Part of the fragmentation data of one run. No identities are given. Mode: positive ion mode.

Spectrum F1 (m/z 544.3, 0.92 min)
      m/z       int
-------------------
     63.3         4
     70.6         4
     73.2         4
     75.8         5
     75.9         4
     84.4         4
     97.8         4
    108.1         4
    120.5         4
    151.7         4
    205.2         4
    211.8        24
    211.8       100
    220.4         4
    253.5         5
    303.5        17
    322.8         4
    535.6         4

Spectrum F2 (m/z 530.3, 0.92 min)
      m/z       int
-------------------
     54.1         4
     63.4         4
     65.5         4
     73.0         4
     82.0         4
     87.6         4
     89.5         4
     90.2         4
    140.8         4
    165.1         5
    209.4         4
    212.0       100
    228.5         4
    359.2        20
    365.5         4
    391.8         4
    485.3         5
    530.4        15

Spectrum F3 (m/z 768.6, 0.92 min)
      m/z       int
-------------------
     65.0         4
     65.1         4
     69.3         4
     77.2         4
     88.5         4
    123.8         4
    134.9         4
    146.8         4
    150.0         4
    267.9         5
    303.5        16
    376.8       100
    394.9        18
    403.3         4
    465.1         4
    474.8        52
    502.3         4
    712.8        13

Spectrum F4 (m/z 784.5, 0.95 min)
      m/z       int
-------------------
     62.3         4
     65.0         5
     67.7         4
     67.7         4
     80.6         4
    115.6         5
    127.7         4
    133.2         5
    179.9         4
    237.3         4
    254.9         4
    303.5        19
    366.4         5
    392.8       100
    490.8         5
    560.7         5
    712.4        12
    759.3         5

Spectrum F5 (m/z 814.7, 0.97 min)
      m/z       int
-------------------
     57.3         5
     59.7         6
     67.9         7
     80.2         6
     90.9         5
     94.4         6
    110.0         5
    117.0         6
    124.5         6
    137.3         6
    208.4         7
    211.7       100
    211.8        81
    266.8         6
    288.2         6
    303.5        13
    323.2         6
    482.4         6

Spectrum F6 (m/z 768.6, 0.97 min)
      m/z       int
-------------------
     53.6         5
     65.0         6
     70.7         7
     83.4         5
    133.2         5
    151.3         6
    178.1         5
    202.5         5
    238.7         5
    303.5        14
    322.5         5
    376.8       100
    394.9        23
    411.2         5
    474.8        79
    552.7         5
    713.0        18
    734.3         6

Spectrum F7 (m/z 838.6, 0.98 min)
      m/z       int
-------------------
     60.7         4
     63.0         5
     65.6         5
     65.7         4
     65.7         4
     67.4         4
     68.5         4
     68.7         4
     79.3         4
     89.3         5
    129.1         5
    149.5         4
    212.0        30
    212.0       100
    280.3         4
    303.5        16
    544.7        19
    726.1         6

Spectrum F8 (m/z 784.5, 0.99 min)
      m/z       int
-------------------
     56.4         5
     60.3         4
     60.6         4
     68.5         4
     71.4         5
     77.9         4
    105.4         4
    109.7         5
    122.8         4
    212.0        95
    212.0        24
    231.1         5
    273.3         5
    370.3         4
    392.8       100
    490.8         8
    711.6         5
    726.3         5

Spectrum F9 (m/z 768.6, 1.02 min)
      m/z       int
-------------------
     64.9         5
     67.7         4
     67.8         5
     70.4         5
     70.6         5
     77.0         4
     97.5         4
    108.7         4
    119.6         4
    134.8         5
    134.9         5
    149.8         5
    150.6         4
    228.2         5
    376.8       100
    394.9        30
    474.8        75
    712.9        16

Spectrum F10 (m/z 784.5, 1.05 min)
      m/z       int
-------------------
     62.0         4
     62.5         4
     65.1         5
     67.5         5
    108.1         5
    109.8         5
    114.9         4
    160.5         4
    179.8         4
    236.4         5
    248.4         4
    275.8         5
    303.5        17
    392.8       100
    484.5         5
    627.1         5
    712.6        21
    774.8         4

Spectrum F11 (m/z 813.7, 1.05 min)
      m/z       int
-------------------
     58.2         4
     60.5         4
     62.9         4
     77.7         4
    114.2         5
    129.0         4
    135.3         4
    138.1         5
    164.0         4
    200.8         5
    212.0       100
    212.0        19
    237.9         4
    303.5        11
    352.5         4
    507.0         4
    669.4         5

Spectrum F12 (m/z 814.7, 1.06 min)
      m/z       int
-------------------
     62.6         4
     67.8         4
     70.8         4
     78.7         4
    102.3         4
    116.0         4
    116.0         5
    145.6         4
    149.3         5
    167.3         4
    211.7       100
    211.8        28
    221.2         4
    303.5        14
    406.7         5
    465.6         5
    533.7         4
    630.0         4

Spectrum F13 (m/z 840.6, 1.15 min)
      m/z       int
-------------------
     60.7         5
     61.0         5
     74.7         5
     91.0         5
    154.0         5
    168.3         5
    211.9         8
    211.9        22
    212.0       100
    212.0        17
    212.0        30
    212.0        34
    212.0        29
    212.0        12
    226.9         5
    303.5         8
    551.0         5
    567.6         5

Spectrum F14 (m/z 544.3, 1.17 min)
      m/z       int
-------------------
     56.9         4
     58.7         4
     65.7         5
     67.8         5
     74.3         5
     74.5         5
    105.0         5
    211.9         5
    212.0       100
    212.0        17
    212.0        31
    212.0        36
    212.0        30
    212.0        11
    275.3         5
    303.5        10
    405.7         5
    502.6         5

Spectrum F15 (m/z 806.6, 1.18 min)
      m/z       int
-------------------
     65.9         3
     86.9         3
    121.0        20
    124.6         3
    148.4         4
    180.6         4
    218.9       100
    235.5         3
    303.5        19
    316.9        13
    326.6         4
    528.6         4
    533.1         4
    712.9         6
    713.0         6

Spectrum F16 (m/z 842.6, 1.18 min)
      m/z       int
-------------------
     68.2         6
     71.4         5
     86.1         5
     89.5         5
     99.0         6
    158.5         5
    211.9       100
    212.0        52
    212.0        34
    212.0        35
    212.0        34
    212.0        26
    212.0        10
    223.9         6
    302.4         6
    423.2         6
    528.3         6
    704.0         6

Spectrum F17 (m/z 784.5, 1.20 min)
      m/z       int
-------------------
     89.1        12
     99.0         3
    133.1        20
    177.1        10
    197.0       100
    294.9        38
    712.8         6

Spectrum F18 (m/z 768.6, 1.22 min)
      m/z       int
-------------------
     56.4         6
     60.3         6
     63.0         6
     63.1         7
     69.1         7
     73.6         6
     74.6         6
     78.0         6
    211.9        60
    212.0       100
    212.0        35
    212.0        42
    212.0        44
    212.0        35
    212.0        18
    336.2         6
    726.3         6
    753.8         6

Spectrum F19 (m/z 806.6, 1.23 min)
      m/z       int
-------------------
     57.9         3
     67.7         3
     77.2         4
     98.0         3
    102.9         3
    118.3         3
    118.9         3
    121.0        13
    218.9       100
    259.4         3
    303.5        10
    316.9         6
    360.0         4
    415.4         3
    712.6        15
    762.8         4

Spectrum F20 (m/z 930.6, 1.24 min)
      m/z       int
-------------------
     71.3         5
     90.2         6
    103.6         5
    181.4         5
    211.9       100
    212.0        38
    212.0        33
    212.0        30
    212.0        33
    212.0        25
    212.0         8
    303.5        14
    486.3         5
    586.9         6
    629.1         5
    741.2         5
    845.1         6
    924.7         5

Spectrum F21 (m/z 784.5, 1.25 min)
      m/z       int
-------------------
     89.1        16
    133.1        15
    177.1         8
    197.0       100
    294.9        38

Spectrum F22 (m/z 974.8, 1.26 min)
      m/z       int
-------------------
     70.6         6
     74.6         6
     79.8         5
    124.0         6
    126.9         6
    152.7         6
    157.3         5
    211.9         7
    211.9        47
    212.0       100
    212.0        27
    212.0        26
    212.0        30
    212.0        25
    212.0        12
    254.0         5
    303.5        23
    568.1         5

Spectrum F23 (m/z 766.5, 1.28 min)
      m/z       int
-------------------
     56.8         4
     57.8         4
     64.6         4
     65.7         5
     94.8         4
    105.1         4
    143.8         4
    148.7         5
    160.2         4
    211.9         5
    211.9        19
    212.0       100
    212.0        17
    212.0        23
    212.0        27
    212.0        25
    212.0        15
    313.6         4

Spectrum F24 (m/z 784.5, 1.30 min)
      m/z       int
-------------------
     89.1        11
    133.1        15
    177.1         8
    197.0       100
    294.9        39
    713.0         8

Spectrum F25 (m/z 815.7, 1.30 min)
      m/z       int
-------------------
     65.8         4
     66.8         4
     70.0         4
     74.6         5
     84.6         4
    125.0         4
    211.9         4
    211.9       100
    212.0        13
    212.0        19
    212.0        23
    212.0        22
    212.0        17
    212.0         5
    449.9         4
    458.4         4
    482.5         4
    524.7         4

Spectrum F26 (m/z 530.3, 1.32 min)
      m/z       int
-------------------
     53.0         4
     57.9         4
     60.8         4
     85.2         5
    125.8         5
    211.9       100
    212.0        23
    212.0        24
    212.0        24
    212.0        24
    212.0        19
    212.0         7
    253.5         5
    327.9         4
    328.0         5
    354.7         4
    359.2         8
    431.7         4

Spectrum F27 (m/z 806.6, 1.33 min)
      m/z       int
-------------------
     56.9         4
     61.4         4
     65.1         4
     68.4         4
     80.7         4
     95.6         4
    121.0        15
    164.9         4
    190.8         4
    218.9       100
    233.6         4
    267.6         4
    303.5        18
    316.9         9
    380.1         4
    497.6         4
    708.7         4
    712.9         9

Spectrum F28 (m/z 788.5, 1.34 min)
      m/z       int
-------------------
     60.7         6
     65.6         6
     65.7         6
     68.0         6
     89.9         6
     98.8         7
    211.9         9
    211.9        53
    212.0       100
    212.0        30
    212.0        30
    212.0        36
    212.0        25
    212.0        12
    212.0         7
    233.9         6
    285.1         6
    602.4         8

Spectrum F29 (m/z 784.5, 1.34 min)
      m/z       int
-------------------
     89.1        12
     99.0         3
    133.1        16
    177.1        11
    197.0       100
    294.9        42
    303.5         6

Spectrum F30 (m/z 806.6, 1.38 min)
      m/z       int
-------------------
     62.5         6
     65.3         5
     74.1         5
     77.3         5
     77.3         5
     77.4         5
     78.5         5
     97.0         5
     99.5         5
    105.5         6
    121.0         8
    137.9         5
    201.8         5
    218.9       100
    303.5        13
    316.9         7
    712.7        11

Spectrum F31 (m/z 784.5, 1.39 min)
      m/z       int
-------------------
     89.1        13
    133.1        15
    177.1         8
    197.0       100
    211.9        45
    212.0         9
    212.0        13
    212.0        14
    212.0        13
    212.0         9
    212.0         3
    294.9        34
    303.5         4

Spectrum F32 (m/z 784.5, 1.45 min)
      m/z       int
-------------------
     67.9         3
     89.1        11
    133.1        20
    177.1         6
    197.0       100
    294.9        44
    712.6         6

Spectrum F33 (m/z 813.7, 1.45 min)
      m/z       int
-------------------
     65.8         6
     65.8         9
     71.5         8
     85.1         7
     89.1         8
    125.3         7
    145.6         7
    150.6         7
    211.9       100
    212.0        67
    212.0        48
    212.0        71
    212.0        53
    212.0        14
    462.8         7
    494.2         8
    680.1         7
    719.8         7

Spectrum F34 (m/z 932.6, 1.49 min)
      m/z       int
-------------------
     65.7         5
     65.7         4
     65.8         4
     70.2         4
     71.5         4
     71.5         5
     72.2         4
     85.2         4
     93.1         4
     93.9         4
    144.2         4
    164.6         4
    169.0         4
    212.0         7
    212.0       100
    212.0        19
    303.5        15
    718.0         4

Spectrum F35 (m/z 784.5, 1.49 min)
      m/z       int
-------------------
     57.8         4
     62.6         4
     64.9         4
     65.2         3
     70.9         4
     89.1         5
    133.1        20
    140.9         4
    197.0       100
    223.0         3
    229.4         3
    292.3         4
    294.9        39
    405.5         4
    694.0         4
    712.4         7
    712.4         7

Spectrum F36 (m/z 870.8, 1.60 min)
      m/z       int
-------------------
     60.7         4
     63.1         5
     64.8         5
     68.6         6
     71.3         5
     71.5         5
     73.0         4
     78.0         4
     88.6         4
     92.3         5
    101.0         5
    115.0         5
    212.0        37
    212.0       100
    226.5         5
    303.5        11
    542.4         5
    554.5         5

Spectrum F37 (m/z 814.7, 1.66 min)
      m/z       int
-------------------
     65.4         5
     77.4         5
     77.4         4
     91.9         4
     96.3         4
     98.1         4
     99.9         4
    177.7         4
    199.1         4
    211.7        23
    211.7       100
    303.5        14
    336.0         4
    517.9         4
    518.0         5
    539.9         5
    647.7         4
    807.6         4

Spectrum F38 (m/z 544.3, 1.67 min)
      m/z       int
-------------------
     55.8         3
     60.8         3
     62.1         3
     62.6         3
     64.0         3
     70.9         4
     72.1         4
    100.6         3
    115.5         4
    139.2         4
    211.8        18
    211.8       100
    273.3         4
    293.6         4
    303.5        14
    352.8         3
    540.0         4

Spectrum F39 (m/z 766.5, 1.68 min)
      m/z       int
-------------------
     56.5         7
     68.6         6
     71.5         6
     71.5         6
     74.6         7
     79.3         5
     86.3         7
     90.0         7
    105.6         6
    115.2         7
    212.0        75
    212.0       100
    216.4         7
    228.7         7
    303.5        15
    381.0         7
    522.9         7

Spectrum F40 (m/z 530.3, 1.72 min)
      m/z       int
-------------------
     57.1         5
     68.4         5
     74.6         5
     85.3         5
    108.9         6
    116.1        23
    133.1         6
    142.6         5
    165.1         5
    212.0        35
    212.0       100
    253.9         5
    275.6         5
    359.2        27
    375.5         5
    400.9         5
    432.3         7
    530.4         7

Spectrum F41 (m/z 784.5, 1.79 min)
      m/z       int
-------------------
     60.7         5
     63.2         5
     68.5         4
     71.5         4
     72.4         4
     78.0         4
    152.7         4
    187.2         4
    197.0         7
    212.0        37
    212.0       100
    283.9         5
    292.3         5
    303.5        11
    508.5         5
    526.7         5
    559.0         5
    617.0         5

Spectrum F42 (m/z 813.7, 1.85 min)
      m/z       int
-------------------
     62.4         6
     63.1         6
     65.7         6
     65.8         6
     71.6         7
     72.1         6
     73.5         6
    107.2         7
    192.5         6
    212.0        69
    212.0       100
    255.3         6
    301.4         6
    303.5        14
    429.2         8
    460.0         6
    535.5         6
    619.2         7

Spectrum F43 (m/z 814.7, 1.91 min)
      m/z       int
-------------------
     59.9         5
     70.9         7
     74.1         7
     77.3         6
     77.5         5
    103.0         6
    119.5         5
    129.1         5
    163.4         5
    163.9         5
    189.6         6
    211.7        61
    211.7       100
    253.4         5
    303.5        12
    332.3         6
    342.8         5
    713.2         5

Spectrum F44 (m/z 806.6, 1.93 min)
      m/z       int
-------------------
     71.5         4
     71.6         5
     72.6         6
     75.3         5
     79.5         4
     98.0         5
    111.3         5
    153.4         5
    212.0       100
    212.0        43
    216.7         5
    218.9        11
    232.4         5
    315.9         6
    338.3         6
    379.0         5
    762.6         6

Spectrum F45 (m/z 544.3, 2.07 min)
      m/z       int
-------------------
     50.7         5
     60.6         5
     63.6         5
     70.9         5
     74.1         5
    139.4         5
    147.9         6
    182.7         5
    197.9         5
    211.8        50
    211.8       100
    246.1         6
    272.8         5
    303.5        11
    401.3         5
    428.2         5
    461.1         5
    467.9         5

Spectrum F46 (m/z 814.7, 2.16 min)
      m/z       int
-------------------
     57.9         4
     68.0         5
     74.0         6
     84.6         4
     89.1         4
     95.3         4
    102.8         4
    199.5         5
    211.7       100
    211.7        36
    278.7         5
    303.5        23
    318.3         5
    535.9         5
    583.5         6
    589.0         5
    640.3         4
    645.5         5

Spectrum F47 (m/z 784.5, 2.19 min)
      m/z       int
-------------------
     65.8         5
     78.2         5
    115.7         5
    121.8         5
    127.2         6
    206.2         6
    212.0       100
    212.0        47
    230.4         5
    303.5        15
    358.5         5
    380.2         5
    404.6         5
    425.2         5
    512.1         6
    567.1         5
    689.9         5
    746.3         6

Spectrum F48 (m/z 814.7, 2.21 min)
      m/z       int
-------------------
     60.5         5
     63.2         6
     63.2         7
     64.9         5
     65.8         6
     90.8         5
    111.6         5
    124.0         5
    200.2         5
    212.0       100
    212.0        48
    303.5        13
    441.0         5
    480.9         6
    552.4         6
    723.2         7
    752.3         7
    812.3         6

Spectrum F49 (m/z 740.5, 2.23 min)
      m/z       int
-------------------
     51.8         4
     57.8         4
     63.3         4
     65.9         4
     78.0         4
     90.6         4
    152.9         4
    188.4         4
    212.0        16
    212.0       100
    260.1         4
    303.2         4
    303.5        18
    328.4         4
    409.6         4
    447.7         4
    451.5         4
    535.2         4

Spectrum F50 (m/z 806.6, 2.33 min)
      m/z       int
-------------------
     58.5         4
     65.9         3
     80.1         3
     81.8         4
     95.1         3
    212.0       100
    218.9        23
    291.2         4
    303.5        11
    340.1         4
    391.1         4
    517.7         4
    521.7         4
    616.7         4
    632.5         3
    782.7         4

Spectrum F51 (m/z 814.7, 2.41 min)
      m/z       int
-------------------
     69.2         4
     71.0         5
     73.9         4
     74.2         4
     84.7         4
     84.9         4
     87.4         4
    159.5         4
    182.5         4
    187.8         4
    211.7       100
    211.7        30
    283.1         5
    303.5        17
    321.4         4
    401.6         4
    560.9         5
    699.2         5

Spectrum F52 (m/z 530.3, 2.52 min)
      m/z       int
-------------------
     54.0         4
     58.4         4
     63.2         4
     65.8         4
     65.9         4
     65.9         4
     71.6         4
     74.6         4
    109.2         4
    133.1         5
    141.4         5
    148.7         4
    158.9         4
    212.0        16
    212.0       100
    359.2        15
    495.4         6
    530.4         8

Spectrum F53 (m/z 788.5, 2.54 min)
      m/z       int
-------------------
     63.3         5
     65.9         4
     77.8         4
     85.2         4
     86.6         5
     95.7         3
     96.2         4
    153.9         4
    175.1         4
    187.0         3
    187.0         3
    201.5         5
    212.0       100
    212.0        18
    229.2         4
    250.7         4
    281.5         4
    303.5        12

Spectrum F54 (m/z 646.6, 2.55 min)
      m/z       int
-------------------
     50.5         4
     51.5         4
     51.7         3
     62.9         4
     63.3         5
     65.7         4
     68.7         4
     83.9         4
    211.9         5
    211.9         6
    212.0       100
    212.0        21
    303.5        13
    425.8         4
    473.4         4

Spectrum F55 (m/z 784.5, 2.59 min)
      m/z       int
-------------------
     64.8         6
     68.6         6
     68.7         6
     78.2         6
     86.2         6
    104.7         7
    117.7         6
    209.3         6
    211.9         7
    211.9         9
    212.0       100
    212.0        92
    230.1         6
    303.5        13
    392.8        31
    635.4         7
    687.1         6
    746.9         6

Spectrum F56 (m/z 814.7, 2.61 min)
      m/z       int
-------------------
     58.5         5
     60.8         5
     60.8         6
     63.3         5
     85.4         5
     94.1         5
    211.9         5
    211.9         7
    212.0        34
    212.0       100
    303.5        10
    392.8         5
    534.6         4
    606.6         5
    673.0         5
    695.9         5
    762.6         5
    810.7         5

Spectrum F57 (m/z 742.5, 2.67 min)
      m/z       int
-------------------
     58.5         4
     68.6         6
     71.6         5
     78.4         5
    107.9         4
    137.1         5
    159.4         5
    159.5         5
    187.8         5
    189.5         5
    211.9         4
    212.0         9
    212.0        44
    212.0       100
    217.6         5
    398.4         5
    412.1         5
    465.4        48

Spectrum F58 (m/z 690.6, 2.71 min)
      m/z       int
-------------------
     52.3         6
     58.5         6
     65.9         6
     71.7         6
     74.7         6
     81.1         6
     85.6         6
    101.0         6
    128.2         6
    140.0         6
    166.4         6
    212.0        73
    212.0       100
    244.4         6
    298.8         6
    303.5        19
    331.4         7
    690.4        10

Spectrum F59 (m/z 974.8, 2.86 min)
      m/z       int
-------------------
     68.4         4
     75.9         4
     81.1         5
     84.5         4
     85.6         4
     89.7         4
    110.8         4
    126.8         4
    138.6         4
    170.3         4
    212.0        24
    212.0       100
    243.8         4
    270.6         4
    303.5        20
    649.6         4
    666.8         4
    764.3         4

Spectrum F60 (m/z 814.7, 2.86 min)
      m/z       int
-------------------
     65.1         4
     70.8         4
     71.8         4
     74.0         4
     87.9         5
    117.5         4
    146.0         4
    187.2         4
    196.4         4
    197.3         4
    211.7        25
    211.7       100
    303.5        21
    322.3         5
    376.6         4
    401.7         4
    566.7         4
    810.1         5

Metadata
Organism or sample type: Saccharomyces cerevisiae
MS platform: Q Exactive
Sample: material: yeast lipid extract spiked with target lipid standards; method: LC-MS PRM, Q Exactive HF, C18 reverse phase
Study: MetaboLights MTBLS1376 - GNPS LipidCreator workbench to probe the lipidomic landscape - Targeted lipidomics analysis of S. cerevisiae to determine true and false identification
Accession: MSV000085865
